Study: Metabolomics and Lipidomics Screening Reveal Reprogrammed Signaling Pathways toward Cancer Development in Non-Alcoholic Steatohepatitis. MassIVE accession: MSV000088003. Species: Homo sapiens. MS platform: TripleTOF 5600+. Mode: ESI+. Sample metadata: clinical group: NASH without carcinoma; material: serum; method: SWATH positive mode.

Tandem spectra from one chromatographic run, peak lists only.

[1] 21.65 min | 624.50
355.072 482, 591.459 370, 601.394 749, 603.411 747, 605.434 873, 607.449 636, 609.464 544, 610.186 712, 611.179 455, 611.364 749, 613.329 493, 613.435 365, 615.436 999, 616.420 575, 617.465 838, 619.483 889, 620.469 477, 621.434 739

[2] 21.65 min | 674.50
184.074 999, 323.186 184, 527.302 234, 545.314 345, 546.312 132, 601.374 161, 650.448 173, 651.450 380, 655.403 165, 657.436 303, 658.454 239, 659.430 222, 661.455 226, 663.432 345, 664.443 211, 665.436 241, 667.437 245, 671.433 160

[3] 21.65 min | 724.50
184.075 839, 185.079 95, 680.440 116, 681.446 61, 701.561 999, 702.566 591, 703.568 195, 704.562 57, 705.477 43, 706.522 51, 707.325 41, 715.485 49, 719.564 43

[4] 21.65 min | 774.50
184.074 357, 185.077 103, 737.454 124, 738.462 56, 739.466 44, 758.570 999, 759.575 673, 760.584 493, 761.588 207, 762.586 76, 766.580 91, 767.572 57, 768.584 43, 770.514 70, 771.530 45

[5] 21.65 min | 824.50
184.073 611, 763.457 172, 804.538 321, 805.538 239, 806.561 581, 807.567 371, 808.583 855, 809.585 498, 810.595 999, 811.610 629, 812.607 355, 814.554 229, 815.564 242, 816.564 166, 818.595 164, 820.525 822, 821.527 393, 822.538 884

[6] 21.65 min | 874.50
599.496 938, 600.502 502, 603.538 430, 796.521 570, 851.565 620, 852.536 999, 853.544 612, 854.500 973, 855.510 439, 856.511 852, 857.550 460, 859.540 512, 861.627 513, 862.552 543, 866.516 534, 870.510 897, 871.504 587, 872.555 849

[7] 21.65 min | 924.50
463.338 683, 467.371 599, 477.304 516, 479.315 566, 487.338 551, 489.352 999, 491.372 494, 503.322 489, 505.328 827, 527.315 500, 627.548 500, 796.513 577, 905.560 490, 906.253 533, 909.528 954, 912.628 480, 913.600 822, 919.480 619

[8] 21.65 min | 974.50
489.364 499, 491.367 702, 513.354 554, 527.311 999, 529.326 848, 531.335 519, 543.283 793, 553.326 639, 557.355 541, 951.633 634, 953.652 501, 954.610 531, 955.640 519, 958.676 530, 959.633 651, 964.647 519, 966.629 685, 968.655 732

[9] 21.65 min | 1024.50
533.384 702, 541.274 585, 543.286 562, 551.339 788, 557.374 707, 559.398 746, 563.246 621, 565.260 761, 567.290 700, 573.341 677, 581.346 557, 597.352 616, 1002.579 999, 1005.639 681, 1007.629 584, 1013.607 568, 1015.533 666, 1022.658 820

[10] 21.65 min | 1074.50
567.287 667, 595.333 747, 597.327 794, 613.330 724, 615.355 711, 1051.561 800, 1052.606 736, 1053.640 780, 1055.595 804, 1056.651 656, 1057.544 839, 1061.641 868, 1065.740 659, 1068.777 765, 1069.584 911, 1070.684 999, 1071.634 724, 1071.768 661

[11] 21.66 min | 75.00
53.001 158, 53.037 61, 59.049 999, 60.050 90, 61.027 92, 65.036 43, 69.045 64

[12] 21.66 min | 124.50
55.054 135, 59.049 999, 65.038 367, 67.052 94, 72.081 133, 73.064 220, 77.037 222, 79.051 240, 91.051 219, 93.055 98, 106.065 101, 107.070 130, 108.078 134, 115.054 123, 118.062 89, 118.085 400, 121.027 246, 122.096 214

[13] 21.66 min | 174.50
55.055 126, 67.055 99, 79.055 92, 91.055 142, 93.067 134, 102.093 148, 105.071 113, 135.045 110, 135.110 159, 149.024 439, 150.027 93, 157.087 96, 158.099 134, 158.155 999, 159.159 122, 163.041 132, 163.144 94, 172.103 112

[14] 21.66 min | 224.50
67.054 281, 79.054 203, 81.069 173, 91.054 180, 93.069 293, 119.085 188, 131.088 163, 135.117 179, 145.102 174, 149.024 999, 159.065 176, 161.133 166, 163.147 226, 205.159 840, 207.172 169, 217.107 186, 219.179 221, 220.186 351

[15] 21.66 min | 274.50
81.070 41, 149.023 999, 150.026 122, 205.083 79, 256.298 44, 270.278 54

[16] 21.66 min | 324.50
109.099 136, 133.095 178, 151.098 201, 263.231 131, 279.234 199, 281.239 274, 291.232 296, 304.303 173, 305.251 339, 306.253 153, 307.240 145, 309.245 230, 311.261 285, 312.363 999, 313.273 339, 313.367 196, 319.284 168, 322.276 130

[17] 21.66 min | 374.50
86.096 252, 132.101 555, 133.094 413, 149.023 999, 195.124 250, 333.299 280, 337.304 231, 338.345 429, 345.279 225, 351.281 223, 355.073 331, 355.271 302, 357.283 229, 359.292 424, 361.312 439, 363.307 300, 365.187 244, 371.260 278

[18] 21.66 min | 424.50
361.313 227, 373.310 232, 385.313 703, 387.324 579, 389.336 453, 391.332 399, 401.340 270, 403.330 859, 405.344 999, 406.336 262, 407.327 311, 411.322 218, 413.343 590, 415.356 858, 417.327 496, 419.335 363, 421.343 784, 422.337 289

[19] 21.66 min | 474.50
223.171 544, 279.234 440, 389.344 503, 401.343 423, 403.359 472, 405.373 646, 413.344 682, 415.357 584, 431.354 987, 433.369 681, 445.336 444, 447.348 478, 449.366 999, 450.366 468, 457.369 433, 463.349 631, 465.365 479, 467.376 779

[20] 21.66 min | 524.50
405.304 265, 475.390 287, 483.385 270, 485.397 254, 499.380 292, 501.394 999, 502.400 445, 503.409 656, 504.415 325, 505.331 757, 506.334 284, 507.347 548, 513.357 333, 515.373 426, 517.391 468, 519.406 647, 520.407 340, 521.423 472

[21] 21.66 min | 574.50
279.233 180, 519.404 236, 521.417 123, 537.416 149, 550.630 170, 551.371 586, 552.388 394, 553.390 294, 555.350 341, 556.356 131, 557.364 819, 558.371 373, 559.388 999, 560.393 354, 561.407 500, 562.418 241, 563.427 209, 571.337 158

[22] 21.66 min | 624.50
601.391 576, 603.410 945, 605.436 788, 606.432 469, 607.449 578, 609.455 527, 610.188 746, 611.407 636, 613.330 457, 613.441 480, 614.396 826, 615.450 776, 616.432 519, 617.458 986, 619.485 999, 620.475 650, 621.418 797, 622.426 510

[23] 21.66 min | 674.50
184.075 999, 489.246 165, 527.299 164, 545.310 304, 601.373 185, 650.446 172, 651.457 310, 652.456 170, 653.441 191, 655.404 161, 657.436 283, 658.448 179, 659.408 320, 661.409 252, 663.434 365, 664.437 201, 665.433 233, 669.390 210

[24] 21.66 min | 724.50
184.072 846, 185.076 125, 680.439 140, 681.435 66, 700.512 44, 701.558 999, 702.562 537, 703.567 204, 704.559 50, 706.518 58, 709.439 52, 711.433 42, 713.486 46, 715.504 48, 716.531 40, 719.574 49, 720.555 62

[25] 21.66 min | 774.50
184.073 335, 185.077 73, 737.452 115, 738.452 57, 758.566 999, 759.569 662, 760.575 594, 761.583 187, 762.589 62, 766.571 81, 768.578 55, 770.514 67

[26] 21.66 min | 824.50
184.073 611, 763.460 186, 800.544 194, 804.548 398, 805.539 205, 806.559 624, 807.570 285, 808.583 920, 809.585 592, 810.596 999, 811.603 740, 812.602 370, 814.551 346, 815.553 222, 818.587 213, 820.522 912, 821.525 489, 822.539 933

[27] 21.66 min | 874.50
599.503 753, 796.526 779, 850.552 576, 850.609 688, 851.579 963, 852.518 999, 853.538 889, 854.474 565, 854.530 810, 855.527 620, 856.553 969, 857.577 635, 858.564 809, 859.549 571, 861.548 645, 870.530 657, 871.528 937, 872.556 919

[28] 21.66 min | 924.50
463.352 736, 467.376 515, 477.314 861, 487.349 516, 489.361 838, 501.294 706, 505.265 490, 505.334 805, 507.334 618, 796.550 525, 907.575 639, 909.529 501, 913.601 999, 915.585 595, 916.632 594, 918.585 502, 921.602 579, 922.615 470

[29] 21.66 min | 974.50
467.372 457, 487.342 426, 489.360 999, 491.376 610, 503.309 408, 505.331 865, 507.368 643, 519.409 408, 527.314 698, 529.328 741, 531.346 619, 533.369 611, 535.401 471, 541.386 441, 543.294 724, 544.284 516, 965.538 453, 967.613 411

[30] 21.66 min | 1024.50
505.328 666, 507.343 625, 543.289 619, 545.302 607, 553.340 852, 557.366 999, 559.384 887, 571.331 621, 573.334 983, 577.390 796, 581.354 903, 1001.689 612, 1003.617 708, 1009.626 711, 1011.674 763, 1015.644 729, 1017.654 963, 1022.723 755

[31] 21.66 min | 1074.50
529.321 744, 549.311 538, 575.370 501, 613.307 462, 1053.629 462, 1053.705 516, 1055.676 999, 1057.714 447, 1058.707 445, 1059.515 625, 1059.665 754, 1061.540 465, 1063.721 463, 1065.534 536, 1065.695 484, 1067.641 990, 1068.678 825, 1069.570 645

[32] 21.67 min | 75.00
51.023 44, 53.002 187, 53.038 50, 55.055 56, 59.049 999, 60.051 81, 61.031 79, 65.038 63, 69.046 97, 70.065 49

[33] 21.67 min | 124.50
55.054 299, 58.065 237, 59.049 999, 65.038 375, 72.081 165, 73.064 199, 77.037 258, 79.051 129, 91.054 192, 92.049 133, 93.056 149, 108.079 161, 114.088 158, 117.064 113, 118.085 477, 121.028 239, 121.088 119, 122.095 196

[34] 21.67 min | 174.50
55.055 104, 57.072 133, 69.071 122, 91.055 115, 93.068 116, 102.093 119, 117.061 120, 121.095 103, 135.045 134, 135.115 155, 149.025 333, 153.088 103, 158.100 128, 158.156 999, 159.093 189, 159.157 132, 162.114 144, 170.096 108

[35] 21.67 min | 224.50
67.054 267, 81.069 390, 91.054 299, 93.069 428, 95.086 245, 119.086 341, 121.102 250, 133.098 297, 149.023 999, 149.096 237, 161.133 294, 163.148 411, 189.165 261, 205.159 812, 207.175 257, 217.109 236, 219.175 256, 220.185 309

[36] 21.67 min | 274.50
57.069 48, 67.054 61, 81.069 67, 95.084 61, 149.023 999, 150.027 120, 205.087 54, 251.204 41, 263.238 42, 270.279 47

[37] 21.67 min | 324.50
133.099 169, 147.080 121, 151.095 145, 245.226 113, 263.237 103, 279.230 205, 281.244 255, 289.273 129, 291.231 264, 299.259 120, 304.299 180, 305.249 224, 311.260 234, 312.360 999, 313.271 294, 313.363 177, 314.280 108, 322.270 119

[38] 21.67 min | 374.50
86.095 318, 129.055 348, 132.101 574, 133.092 334, 149.023 999, 195.123 402, 333.299 312, 338.344 548, 345.284 360, 348.326 285, 354.342 282, 355.068 289, 357.278 399, 359.293 832, 361.310 633, 363.308 819, 365.178 309, 371.302 340

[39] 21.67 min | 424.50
361.310 280, 385.311 577, 387.327 749, 389.337 534, 391.333 358, 401.336 416, 403.332 995, 404.335 338, 405.344 999, 406.341 394, 407.319 361, 411.320 347, 413.341 658, 415.352 801, 417.338 367, 419.328 355, 421.339 939, 422.338 313

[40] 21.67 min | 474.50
223.168 561, 389.340 562, 401.339 404, 403.355 469, 405.368 559, 413.340 645, 415.354 468, 431.349 946, 433.364 596, 441.367 380, 445.332 454, 447.347 474, 449.360 999, 450.366 435, 462.356 404, 463.346 585, 465.362 586, 467.369 639

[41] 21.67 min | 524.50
475.384 375, 483.380 285, 485.396 282, 493.384 243, 499.379 290, 501.391 999, 502.395 442, 503.404 817, 504.409 347, 505.325 734, 506.332 352, 507.344 549, 513.355 322, 515.370 403, 517.386 429, 519.401 714, 520.406 294, 521.416 480

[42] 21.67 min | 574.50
279.233 174, 519.402 316, 521.416 169, 537.413 221, 550.624 191, 551.370 619, 552.397 360, 553.391 359, 554.404 170, 555.347 319, 557.362 820, 558.367 353, 559.387 999, 560.390 405, 561.408 711, 562.415 260, 563.424 258, 571.332 170

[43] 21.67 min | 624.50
355.072 438, 591.458 422, 601.398 475, 603.415 619, 605.434 654, 606.441 333, 607.452 657, 609.459 486, 610.187 641, 611.185 446, 611.372 756, 613.335 321, 615.450 611, 617.457 900, 618.431 613, 619.482 999, 620.479 615, 621.420 778

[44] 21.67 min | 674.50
184.074 999, 323.185 177, 489.247 189, 527.302 174, 545.311 358, 601.372 167, 637.306 236, 650.442 145, 651.458 314, 653.439 194, 657.429 220, 658.431 174, 659.424 214, 661.409 229, 661.511 145, 663.426 389, 664.441 238, 665.437 228

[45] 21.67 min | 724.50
184.072 855, 185.075 91, 664.463 71, 680.436 147, 681.444 58, 701.558 999, 702.560 551, 703.450 42, 703.560 187, 704.560 77, 707.310 46, 707.501 53, 711.452 44, 713.491 47, 715.503 56, 717.481 42, 719.560 43, 720.556 45

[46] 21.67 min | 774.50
184.072 336, 185.076 71, 737.450 110, 738.455 61, 739.456 46, 758.567 999, 759.571 658, 760.580 472, 761.587 200, 762.587 59, 766.573 70, 767.575 50, 768.582 51, 770.513 67, 771.526 51, 772.560 43

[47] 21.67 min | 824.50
184.072 665, 763.454 152, 804.542 335, 805.549 224, 806.564 655, 807.572 348, 808.582 850, 809.585 537, 810.596 999, 811.616 540, 812.604 344, 814.554 342, 815.559 257, 816.561 160, 818.586 192, 820.524 719, 821.527 514, 822.541 878

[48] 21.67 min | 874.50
599.510 683, 796.534 486, 850.569 528, 852.530 999, 853.541 670, 854.516 876, 855.523 849, 856.547 920, 857.577 449, 858.575 550, 860.608 452, 864.527 459, 867.527 331, 869.529 527, 870.468 444, 871.498 605, 872.448 339, 872.552 845

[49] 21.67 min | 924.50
461.327 389, 463.340 407, 467.378 382, 479.317 630, 485.325 416, 489.356 566, 491.371 357, 505.268 432, 505.339 539, 903.521 508, 905.587 662, 911.506 522, 913.605 999, 915.398 464, 919.475 404, 922.040 429, 922.476 634, 922.662 405

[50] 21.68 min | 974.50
489.353 670, 491.368 629, 505.325 999, 506.329 377, 507.349 631, 513.367 419, 515.369 459, 517.384 475, 527.313 643, 529.326 948, 531.344 916, 533.372 463, 535.393 408, 543.286 488, 545.309 452, 557.370 380, 967.642 408, 971.594 380

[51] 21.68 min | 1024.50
529.327 578, 533.379 530, 541.385 485, 543.286 526, 551.365 609, 557.354 612, 559.384 999, 561.410 633, 575.372 692, 577.382 623, 581.347 626, 595.317 529, 597.345 877, 1001.695 594, 1017.637 506, 1018.392 476, 1021.653 495, 1022.720 695

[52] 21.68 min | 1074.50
557.365 874, 561.407 565, 567.284 522, 573.343 595, 575.367 999, 577.378 538, 595.326 593, 611.307 519, 615.326 519, 1051.525 663, 1053.635 772, 1055.656 680, 1057.639 868, 1059.680 474, 1061.674 635, 1063.549 572, 1063.700 570, 1067.764 477

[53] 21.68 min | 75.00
50.014 46, 53.001 140, 53.038 83, 58.028 57, 59.049 999, 60.049 74, 61.029 85, 65.038 74, 69.043 79, 70.065 45

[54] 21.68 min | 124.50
55.055 290, 58.066 543, 59.050 999, 65.038 445, 72.082 296, 73.066 458, 77.038 245, 79.055 198, 81.070 190, 91.055 246, 93.058 381, 107.072 246, 108.077 295, 109.012 180, 118.087 666, 121.029 316, 121.098 180, 122.097 239

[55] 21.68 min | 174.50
55.054 134, 57.070 117, 67.052 95, 69.070 101, 77.039 100, 81.070 113, 102.091 166, 121.101 101, 135.110 141, 149.025 390, 150.130 99, 152.144 116, 156.081 105, 158.095 196, 158.155 999, 159.095 132, 159.157 116, 163.132 130

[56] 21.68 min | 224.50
81.070 192, 91.054 172, 93.071 285, 105.071 171, 119.084 263, 121.100 194, 133.100 260, 145.099 221, 149.023 793, 149.094 189, 159.064 198, 163.148 353, 189.164 241, 205.157 999, 207.174 262, 217.103 180, 219.173 317, 220.185 261

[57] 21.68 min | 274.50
67.053 50, 81.069 58, 95.084 65, 121.100 40, 135.116 40, 149.023 999, 150.027 116, 205.084 60, 256.299 69, 263.236 49, 270.281 48

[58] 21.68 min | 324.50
95.083 94, 107.079 97, 133.097 108, 147.116 100, 151.099 153, 249.186 133, 279.237 137, 282.246 103, 291.231 261, 304.302 173, 305.249 240, 306.246 128, 309.246 104, 310.236 112, 311.258 140, 312.362 999, 313.274 158, 313.365 201

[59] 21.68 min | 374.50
132.101 513, 133.093 454, 149.022 999, 195.122 400, 259.186 258, 333.293 451, 338.339 272, 341.096 264, 347.297 289, 348.328 257, 355.264 254, 357.275 352, 359.289 731, 361.310 561, 363.312 437, 365.187 272, 365.281 253, 371.281 437

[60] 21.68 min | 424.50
361.307 281, 385.308 624, 387.324 792, 389.338 578, 391.329 455, 401.334 583, 403.332 999, 404.330 318, 405.343 994, 406.337 355, 407.321 396, 411.322 420, 413.338 683, 415.350 762, 417.332 411, 419.325 479, 421.336 940, 422.337 363

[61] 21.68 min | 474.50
223.170 579, 389.342 582, 401.340 403, 403.354 454, 405.373 507, 413.343 613, 415.357 405, 431.354 954, 433.368 571, 445.335 510, 447.348 499, 449.363 999, 450.369 441, 461.328 386, 462.357 435, 463.348 653, 465.363 574, 467.374 690

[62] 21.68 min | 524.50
467.384 267, 475.389 362, 483.381 324, 485.399 324, 499.375 269, 501.393 999, 502.395 452, 503.405 907, 504.409 434, 505.328 777, 506.336 307, 507.345 596, 513.355 341, 515.371 431, 517.386 513, 519.401 718, 520.404 318, 521.416 543

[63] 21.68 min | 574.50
279.233 162, 519.407 186, 537.415 141, 550.630 170, 551.370 506, 552.395 368, 553.394 333, 554.387 176, 555.350 359, 556.349 130, 557.366 711, 558.370 298, 559.389 999, 560.390 414, 561.409 588, 562.415 220, 563.423 256, 571.337 152

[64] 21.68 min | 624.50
355.067 507, 601.389 583, 603.405 822, 605.425 676, 607.442 728, 609.456 596, 610.180 679, 611.182 502, 611.357 630, 613.327 505, 613.421 500, 614.394 726, 615.442 781, 616.402 696, 617.452 846, 618.415 745, 619.474 999, 621.407 737

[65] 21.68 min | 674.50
184.073 999, 545.307 250, 601.363 150, 637.305 199, 650.444 232, 651.451 451, 652.453 157, 653.417 240, 655.422 178, 657.417 261, 659.402 259, 660.427 163, 661.412 378, 663.427 483, 664.430 262, 665.436 305, 667.448 213, 671.417 203

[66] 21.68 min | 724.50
184.072 902, 185.075 124, 680.436 92, 701.555 999, 702.562 547, 703.560 206, 704.557 40, 706.527 40, 707.502 48, 715.490 46, 716.528 51, 719.567 67

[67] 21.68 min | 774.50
184.071 340, 185.075 81, 737.452 90, 738.452 48, 758.565 999, 759.570 650, 760.578 474, 761.585 189, 762.584 60, 766.573 80, 767.573 52, 768.575 56, 769.570 47, 770.524 72

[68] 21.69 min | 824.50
184.074 658, 761.451 167, 763.467 161, 804.547 407, 805.557 237, 806.569 701, 807.577 321, 808.587 999, 809.590 562, 810.603 958, 811.609 700, 812.620 360, 814.562 365, 815.559 260, 818.586 196, 820.529 790, 821.536 451, 822.546 913

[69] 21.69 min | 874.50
599.500 435, 796.533 464, 850.555 521, 852.513 840, 854.503 483, 855.548 746, 856.565 999, 857.477 402, 857.585 662, 858.575 624, 859.548 651, 864.562 384, 865.520 418, 867.568 419, 869.564 537, 870.555 412, 871.572 472, 872.543 791

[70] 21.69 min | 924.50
505.329 654, 507.342 504, 796.543 501, 901.561 762, 903.484 549, 903.570 496, 904.571 727, 905.461 796, 907.528 620, 911.591 889, 913.560 999, 914.639 608, 916.586 587, 919.478 644, 920.503 464, 921.456 503, 922.006 572, 922.592 558

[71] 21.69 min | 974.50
489.348 997, 491.368 553, 505.328 487, 513.346 576, 515.367 633, 521.242 637, 527.304 607, 528.312 461, 543.282 627, 953.679 471, 954.642 562, 956.527 667, 957.613 891, 961.569 523, 962.604 579, 963.598 537, 965.621 670, 969.631 999

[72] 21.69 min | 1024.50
527.308 808, 531.352 795, 543.277 754, 545.321 857, 551.349 999, 559.386 806, 565.270 603, 567.279 695, 573.348 724, 575.371 935, 577.355 779, 579.352 611, 599.365 610, 1007.695 652, 1014.606 668, 1016.654 702, 1019.673 758, 1021.711 897

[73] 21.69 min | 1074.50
543.290 880, 573.355 622, 575.371 871, 589.322 653, 613.322 611, 637.321 824, 1053.652 754, 1054.694 662, 1055.698 734, 1056.715 892, 1057.557 945, 1059.659 757, 1061.666 784, 1062.706 830, 1065.721 999, 1066.680 809, 1069.726 856, 1070.689 760

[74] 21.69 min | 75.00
53.002 182, 58.066 45, 59.048 999, 60.044 127, 61.027 117, 69.044 117, 70.064 51
